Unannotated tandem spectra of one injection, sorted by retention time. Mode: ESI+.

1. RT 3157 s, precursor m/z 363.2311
strong (>30%): 102.1200 148.9990 57.0220
medium (5-30%): 250.9700

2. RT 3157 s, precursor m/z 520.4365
strong (>30%): 102.1071
medium (5-30%): 88.0680 184.0620 485.3630 502.2100 300.0480
weak (<5%): 264.3081 88.9500 149.0230

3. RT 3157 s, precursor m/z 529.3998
strong (>30%): 184.0640 104.1090 103.0711
medium (5-30%): 511.3810 88.0240 59.8980 133.1211
weak (<5%): 74.0361 145.0490

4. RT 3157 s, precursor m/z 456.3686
strong (>30%): 102.0620
medium (5-30%): 88.0230 358.7040 401.2320 131.1241 356.7520 74.0410 395.9330 201.9230 231.1981
weak (<5%): 382.9050 306.2790 284.7010 359.1901 186.2060 285.7370 117.1120 354.8961

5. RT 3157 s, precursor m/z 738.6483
strong (>30%): 184.0580
medium (5-30%): 185.0611 616.7990 507.8180 492.8401
weak (<5%): 86.0571 550.8721 397.1320 634.6871 360.3460 528.1860

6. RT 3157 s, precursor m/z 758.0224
strong (>30%): 184.0710 299.0510 553.0280 415.0320 359.0230
medium (5-30%): 510.7981 525.9301 426.8290 356.7050 428.8671 166.9960 354.9810 239.0110 281.1110 483.9200 537.8240 468.9000 495.7271

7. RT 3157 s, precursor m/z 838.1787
strong (>30%): 553.9410 586.0211 526.8840 469.0180
medium (5-30%): 398.6900 691.1650 511.9340 464.4860 656.8260 525.8670 571.8010 648.1380 403.2141 442.6940 733.0700 220.8540 734.2140 372.1440

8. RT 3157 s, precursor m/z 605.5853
strong (>30%): 299.2220 570.5660
medium (5-30%): 81.0490 97.1310 109.0611 267.0790 265.2100 70.9840 66.9730 83.0121 94.9221 149.0490 452.3220 415.7450 560.9860 458.1111 430.7640 414.8460

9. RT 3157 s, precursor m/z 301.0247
strong (>30%): 255.2830 112.9351 283.1540 54.9711 133.1470 98.9750 254.8520 219.0281 111.0860 285.0290 213.1470 95.1340 211.0790 83.0320 135.0430 109.1110 159.1530 57.0090

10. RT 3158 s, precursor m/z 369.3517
strong (>30%): 129.0470 111.0240 284.9420 101.1121 147.0211
medium (5-30%): 91.0650 357.8240 72.9351 71.1011 301.0030 355.1140 56.9660 149.0020 167.0181 299.0861 268.8290 168.9980
weak (<5%): 83.0100

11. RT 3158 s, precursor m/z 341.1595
strong (>30%): 98.9340 73.0171 91.0130 100.0331 74.0110
medium (5-30%): 326.0030 54.9340 91.8590 102.0750 85.0010 296.2210 326.3370 68.9800 323.8080 156.8850 151.0440 186.0171
weak (<5%): 81.0080

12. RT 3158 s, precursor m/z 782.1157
strong (>30%): 184.0511 88.0801
medium (5-30%): 552.9880 584.8541 525.7440 510.9200 86.0900 426.8700
weak (<5%): 468.7031 557.9051 526.1990 553.5001

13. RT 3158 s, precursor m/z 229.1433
strong (>30%): 100.0561
medium (5-30%): 68.9680 114.0500 115.0700 88.1010 54.9201 82.9851
weak (<5%): 108.1010 56.9620 95.0410 210.9721 109.1061 104.9340

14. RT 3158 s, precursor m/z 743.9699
strong (>30%): 622.8510 540.8590 513.9010 286.2870 498.8670 183.9930
medium (5-30%): 456.7940 622.1381 414.7150 455.6560 471.9110 433.8170 428.7780 430.1261 469.6740 401.9300 457.3170 527.7700

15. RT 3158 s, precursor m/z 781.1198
strong (>30%): 551.8760 184.1610 524.9410 583.9930
medium (5-30%): 509.9750 721.0520 102.0650 89.0930 383.8430 467.9621 550.9650 398.7450 510.8000 587.8831 425.2970 598.7970 472.8541 370.9260

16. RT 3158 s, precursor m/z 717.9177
strong (>30%): 356.7520 184.1240 524.7391 581.8170 384.7731 471.5500 386.7751 429.7201 87.9771 470.9810 102.1140 496.7981 485.9791 552.9910 567.0590 401.6910 545.8500 443.7480

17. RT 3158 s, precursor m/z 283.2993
strong (>30%): 142.0880 88.0950
medium (5-30%): 54.9141

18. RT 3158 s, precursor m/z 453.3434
strong (>30%): 435.4050 209.1261
medium (5-30%): 336.1530 326.1311 226.1200 276.8281 393.3280 209.9691 227.1261 283.1730 317.8070 133.0590 95.1060 327.1520 181.9400 436.3080 417.7280 239.1670

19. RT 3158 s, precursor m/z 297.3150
strong (>30%): 227.0051 55.0400 225.0350
medium (5-30%): 81.0621 91.0100 57.0050 73.0080 226.0610 282.9901 228.9830 83.0401 93.0431 85.0980 68.9651 97.0140 71.0210 75.0700 123.0720

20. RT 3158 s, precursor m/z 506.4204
strong (>30%): 74.0480 103.0250 365.2840 412.1960 95.0780 284.1790 85.0220 411.2411 144.1770 488.3630 213.8490 396.0030 339.2961 297.1390 83.0210 72.0921 121.9810 478.1041

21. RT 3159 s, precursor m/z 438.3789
strong (>30%): 89.0931 133.1491 421.3531 368.7020 397.1220 238.9330
medium (5-30%): 360.2940 88.1200 286.0400 132.8220 95.0420 292.1250 282.8851 84.0050 221.0960 58.0340 121.1200 403.3170

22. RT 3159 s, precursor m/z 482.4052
strong (>30%): 89.1071 133.0890 101.9280
medium (5-30%): 177.1531 99.9231 283.2070 141.9421 443.4801 57.0291 465.4531 370.8470 372.8210 398.3170 196.2451 310.3480 440.2160 358.8570 359.4211

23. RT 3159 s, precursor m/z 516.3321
strong (>30%): 102.0721 239.0470 221.0830 225.1220
medium (5-30%): 355.1850 88.0600 103.1170 121.0621 184.0380 295.2450 467.1120 356.1430 224.7470 166.9041 226.9930 447.2200 284.9280 407.9730

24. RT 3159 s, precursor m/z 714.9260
strong (>30%): 509.9930 425.7680 577.7960 604.9310 467.8070 513.8160 398.8280
medium (5-30%): 440.8730 383.7970 541.7880 482.9870 356.0571 397.9030 354.7480 563.7560 383.4680 399.9230 508.8700

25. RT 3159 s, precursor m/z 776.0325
strong (>30%): 510.9270 542.9250 468.8680 715.9370 514.9050 578.8500 384.8340 426.6910 605.9450
medium (5-30%): 427.0630 356.8270 552.9320 591.9391 526.9321 484.0521 399.7950 525.9191 495.9520

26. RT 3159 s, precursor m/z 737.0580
strong (>30%): 552.9860 510.8871 584.9820 384.6971 525.8550
medium (5-30%): 426.9931 468.8740 426.6611 88.1201 483.8850 442.8600 74.0070 658.9060 441.9510 356.7980 558.0700 465.0240 542.7731

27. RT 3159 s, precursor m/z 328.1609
strong (>30%): 221.1001 239.1351 224.9881
medium (5-30%): 99.0060 56.9500 73.1011 153.0271 91.0000
weak (<5%): 88.0650 233.7540 232.9491 111.0521 154.0070 251.8271 227.1950 206.1491 151.0010

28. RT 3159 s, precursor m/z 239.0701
strong (>30%): 102.0840 221.1301 91.0790 72.9890
medium (5-30%): 89.0970 105.1070 57.0220 211.0191 81.0700 69.0010 136.9940 133.0680 97.0661 165.0711 109.0500 125.0050 71.0631 149.0480

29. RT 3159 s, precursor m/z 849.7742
strong (>30%): 576.5991 575.6071 550.5530 578.5540 577.6551 183.9760
medium (5-30%): 552.6321 83.0531 549.7390 95.1030 577.1600 551.4791 79.0381 285.1681 485.7501 790.4811 70.9611 665.5220

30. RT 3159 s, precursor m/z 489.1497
strong (>30%): 104.9860 411.0290 123.0590 74.0840 419.1201
medium (5-30%): 91.0740 378.9671 418.7760 149.1501 224.9820 400.7250 429.1860 371.1711 72.9440 328.2040 447.0641 401.0460 329.2220

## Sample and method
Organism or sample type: Homo sapiens
Instrument: Orbitrap Eclipse
Method: MS/MS in quadrupole linear ion trap
Material: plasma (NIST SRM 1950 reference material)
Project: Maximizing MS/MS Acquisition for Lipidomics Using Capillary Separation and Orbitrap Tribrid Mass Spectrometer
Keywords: lipidomics, nanoLC, tribrid instrument
